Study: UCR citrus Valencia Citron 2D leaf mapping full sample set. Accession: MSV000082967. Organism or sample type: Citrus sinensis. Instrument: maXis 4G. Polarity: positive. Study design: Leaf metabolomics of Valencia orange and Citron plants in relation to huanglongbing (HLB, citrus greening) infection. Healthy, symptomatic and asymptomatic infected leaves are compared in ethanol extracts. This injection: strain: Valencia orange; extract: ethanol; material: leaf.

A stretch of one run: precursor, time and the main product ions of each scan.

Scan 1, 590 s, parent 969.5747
188.9925 5
405.1362 9
551.2867 5
659.3702 10
660.3801 5
713.3364 8
714.3365 7
807.5016 6
807.5455 6
969.5756 100

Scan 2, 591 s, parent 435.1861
172.9857 13
196.9223 14
197.0231 13
281.0514 22
283.0361 15
299.0616 100
300.0796 20
370.1349 13
417.2716 14
435.1884 27

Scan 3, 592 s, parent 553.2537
119.0837 9
159.1359 10
268.8873 8
391.2040 9
420.1836 10
421.1810 15
434.5281 9
510.1653 9
537.9982 9
553.2513 100

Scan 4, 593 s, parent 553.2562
133.0901 11
147.1170 10
158.0274 10
263.0506 14
290.1188 13
311.1687 10
338.1271 12
513.2648 10
536.9791 11
553.2542 100

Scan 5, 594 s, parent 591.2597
415.1929 10
416.1869 8
430.2224 5
443.2165 6
459.2110 5
487.2502 17
501.2307 5
532.2482 6
589.4326 6
591.2626 100

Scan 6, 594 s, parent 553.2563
191.0876 7
211.9654 8
261.1060 7
395.0661 8
513.2527 10
513.2780 13
537.4965 11
550.2299 8
551.3655 11
553.2604 100

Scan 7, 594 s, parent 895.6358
323.2149 4
479.8881 4
545.8385 4
553.2466 4
619.3853 3
747.9102 3
755.4169 3
891.6981 4
893.6228 5
895.6337 100

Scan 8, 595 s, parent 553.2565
119.0859 7
299.0426 5
323.1007 7
355.0857 7
365.8994 6
395.1468 6
461.1848 5
462.3247 6
528.2449 6
553.2576 100

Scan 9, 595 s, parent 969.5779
255.1619 5
323.9519 5
497.3106 6
551.2915 6
552.3149 6
617.3885 5
770.5631 7
966.6579 6
967.6264 7
969.5750 100

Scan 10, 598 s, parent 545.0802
150.0691 14
231.0756 12
292.2181 9
384.1516 12
417.0580 13
428.9683 12
486.2088 15
487.5601 16
533.0215 9
545.0750 100

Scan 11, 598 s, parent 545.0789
157.0969 9
199.1424 8
283.2675 9
351.8991 8
445.2706 8
476.7565 8
495.0362 7
499.7854 8
542.1474 8
545.0826 100

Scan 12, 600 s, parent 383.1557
161.0984 12
183.1314 11
207.0365 16
223.0635 58
225.0423 100
226.0413 24
227.0337 15
291.1234 22
293.1180 12
299.0619 23
